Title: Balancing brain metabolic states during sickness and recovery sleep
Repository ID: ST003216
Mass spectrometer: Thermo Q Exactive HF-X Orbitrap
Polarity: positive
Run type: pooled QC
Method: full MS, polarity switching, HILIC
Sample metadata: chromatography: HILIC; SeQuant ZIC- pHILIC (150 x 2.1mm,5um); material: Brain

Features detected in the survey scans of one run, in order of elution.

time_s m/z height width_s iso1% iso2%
95 285.3364 1.5e6 19 - -
95 242.2113 1.5e6 10 - -
95 285.2579 1.5e6 21 - -
95 570.5914 1.4e6 18 - -
95 129.0546 1.3e6 16 - -
95 198.1852 1.2e6 23 - -
95 93.0699 1.0e6 11 - -
95 774.5422 1.0e6 10 - -
95 109.0648 1.0e6 20 - -
95 141.8953 9.5e5 17 - -
95 133.1011 9.0e5 19 - -
95 111.1167 8.9e5 44 - -
95 176.0553 7.8e5 25 - -
95 257.2610 6.8e5 11 - -
95 310.3097 6.8e5 14 - -
95 314.2684 6.7e5 8 - -
95 323.3055 6.5e5 11 - -
95 567.4731 6.4e5 9 - -
96 731.6057 6.1e6 13 42 16
96 200.2008 3.8e6 11 - -
96 284.3092 3.5e6 11 - -
96 300.2895 3.2e6 16 - -
96 441.2076 2.6e6 12 - -
96 285.3073 1.8e6 14 - -
96 703.5738 1.5e6 10 - -
96 280.2636 1.3e6 13 - -
96 622.4071 1.3e6 4 - -
96 214.2163 1.0e6 12 - -
96 125.0961 8.8e5 27 - -
96 441.3377 7.2e5 25 - -
97 268.1904 5.8e6 10 20 -
97 230.2113 3.2e6 12 - -
97 284.3213 1.8e6 18 - -
97 214.1801 1.8e6 13 - -
97 265.2524 1.6e6 18 - -
97 484.2301 1.3e6 10 - -
97 123.0804 1.2e6 26 - -
97 460.2688 9.5e5 20 - -
97 741.6392 9.4e5 18 - -
97 284.2231 9.3e5 9 - -
97 476.3059 9.2e5 8 - -
97 608.3920 7.5e5 7 - -
97 97.1011 7.1e5 8 - -
97 465.3164 6.5e5 9 - -
97 161.0960 5.9e5 12 - -
97 172.1696 5.2e5 6 - -
98 109.1012 3.8e6 26 - -
98 284.3363 3.7e6 16 - -
98 502.2922 3.6e6 11 34 -
98 188.1644 2.6e6 13 - -
98 243.1827 2.6e6 18 - -
98 482.3235 1.9e6 13 - -
98 239.2367 1.6e6 18 - -
98 580.3604 1.5e6 13 - -
98 97.0648 1.3e6 22 - -
98 302.3242 1.2e6 8 - -
98 220.1461 9.4e5 7 - -
98 121.1011 7.6e5 20 - -
98 85.3250 6.4e5 18 - -
98 145.1011 5.9e5 9 - -
98 715.6075 5.8e5 9 - -
98 89.8280 5.5e5 10 - -
98 402.3381 5.3e5 11 - -
98 149.0961 5.0e5 12 - -
99 332.2873 1.6e6 17 - -
99 231.1701 8.8e5 6 - -
99 854.5687 5.3e5 10 - -
100 480.3078 2.6e6 12 39 -
100 464.3133 2.1e6 15 - -
100 200.1644 1.7e6 11 - -
100 594.3760 1.2e6 15 - -
100 438.2975 8.0e5 8 - -
100 570.2817 7.7e5 7 - -
100 99.0440 7.3e5 19 - -
100 468.3444 7.3e5 9 - -
100 327.0076 6.2e5 61 - -
101 432.2795 1.9e6 8 - -
101 169.0859 1.4e6 16 - -
101 415.2835 1.1e6 15 - -
101 167.1066 7.8e5 17 - -
101 278.1598 6.3e5 7 - -
101 113.0596 5.7e5 12 - -
102 448.3415 2.4e6 11 40 -
102 428.3731 1.1e6 11 - -
102 274.2009 1.0e6 9 - -
102 260.2220 9.6e5 7 - -
102 163.1328 8.5e5 368 - -
102 358.2067 7.6e5 9 - -
102 190.0498 5.4e5 21 - -
103 388.2537 2.4e6 8 - -
103 186.1488 9.6e5 13 - -
103 347.2212 7.3e5 7 - -
103 253.1544 6.7e5 31 - -
105 172.1331 5.8e6 10 12 -
105 544.3391 5.5e6 9 33 -
105 344.2275 4.1e6 7 - -
105 135.1015 3.0e6 38 - -
105 220.1096 2.9e6 7 - -
105 122.0964 1.8e6 7 - -
105 424.3415 1.5e6 12 - -
105 550.3862 1.4e6 9 - -
105 360.0603 1.3e6 7 - -
105 327.2010 1.2e6 6 - -
105 232.1905 1.1e6 15 - -
105 546.3547 6.4e5 4 - -
105 139.1116 5.4e5 17 - -
106 398.3260 5.5e6 7 27 -
106 568.3391 3.2e6 11 42 -
106 284.2539 3.1e6 9 - -
106 206.1750 2.8e6 9 - -
106 256.1307 2.7e6 6 - -
106 184.0733 2.4e6 19 - -
106 155.1066 9.6e5 22 - -
106 104.1069 9.0e5 6 - -
106 285.2905 7.5e5 12 - -
106 396.3104 7.5e5 7 - -
106 292.2113 7.3e5 6 - -
106 480.3445 6.7e5 6 - -
106 171.1014 5.2e5 11 - -
106 130.5870 4.5e5 4 - -
107 300.2012 4.7e6 6 - -
107 520.3395 3.3e6 7 30 -
107 283.1751 2.8e6 6 - -
107 494.3236 2.8e6 7 - -
107 185.1284 1.8e6 6 - -
107 346.2220 1.2e6 6 - -
107 124.0831 1.2e6 6 - -
107 510.3549 8.4e5 6 - -
107 127.0753 7.4e5 19 - -
107 158.1175 7.4e5 7 - -
107 241.1544 5.4e5 13 - -
107 144.0807 4.6e5 10 - -
107 314.1463 4.5e5 47 - -
108 370.2948 3.3e6 6 - -
108 156.1383 3.2e6 16 - -
108 343.2949 3.0e6 3 - -
108 240.2319 1.7e6 4 - -
108 116.1069 1.6e6 7 - -
108 204.1232 7.7e5 11 - -
108 227.1275 7.0e5 13 - -
108 313.1757 6.8e5 6 - -
108 284.2719 6.4e5 9 - -
108 171.1379 4.6e5 68 - -
108 85.0647 3.3e5 9 - -
109 166.0975 3.8e6 6 - -
109 344.2792 3.5e6 4 - -
109 151.0965 2.7e6 3 - -
109 83.0603 2.6e6 4 - -
109 473.2640 2.5e6 6 - -
109 168.1230 2.3e6 3 - -
109 84.0556 2.3e6 3 - -
109 170.1175 2.2e6 4 - -
109 165.1134 2.2e6 4 - -
109 200.1451 1.8e6 3 - -
109 188.1281 1.7e6 6 - -
109 172.0968 1.7e6 4 - -
109 202.1073 1.7e6 6 - -
109 176.1280 1.5e6 4 - -
109 207.1240 1.5e6 9 - -
109 100.0756 1.3e6 11 - -
109 290.2322 1.1e6 3 - -
109 246.1698 1.0e6 3 - -
109 226.1071 1.0e6 9 - -
109 144.1018 8.1e5 3 - -
109 193.1580 7.8e5 20 - -
109 126.0549 5.9e5 6 - -
109 87.0441 5.6e5 4 - -
110 204.0531 2.1e6 4 - -
110 232.1541 1.3e6 4 - -
110 116.0705 7.5e5 12 - -
111 239.1057 1.3e6 5 - -
111 369.3509 1.1e6 8 - -
111 387.3574 6.2e5 19 - -
111 212.1027 4.2e5 18 - -
111 198.9530 4.1e5 10 - -
111 212.0845 3.4e5 5 - -
111 139.0753 3.4e5 15 - -
112 194.1174 2.6e6 10 - -
112 106.0862 6.4e5 8 - -
112 147.0803 6.2e5 9 - -
112 213.0919 4.9e5 15 - -
112 148.0967 4.9e5 12 - -
112 177.0869 4.5e5 13 - -
112 193.0946 4.5e5 5 - -
114 210.1335 5.0e6 13 8 -
114 224.1279 3.6e6 16 - -
114 86.0599 1.9e6 27 - -
114 130.0862 1.8e6 11 - -
114 125.0361 1.6e6 8 - -
114 250.0507 1.0e6 26 - -
114 125.1072 4.0e5 13 - -
114 463.1455 3.7e5 42 - -
114 836.5425 3.6e5 9 - -
114 211.0965 3.1e5 25 - -
114 126.0912 3.0e5 7 - -
115 176.9711 2.9e6 11 - -
115 130.0498 1.3e6 16 - -
115 315.1579 1.0e6 13 - -
115 213.0945 1.0e6 12 - -
115 168.0687 5.9e5 10 - -
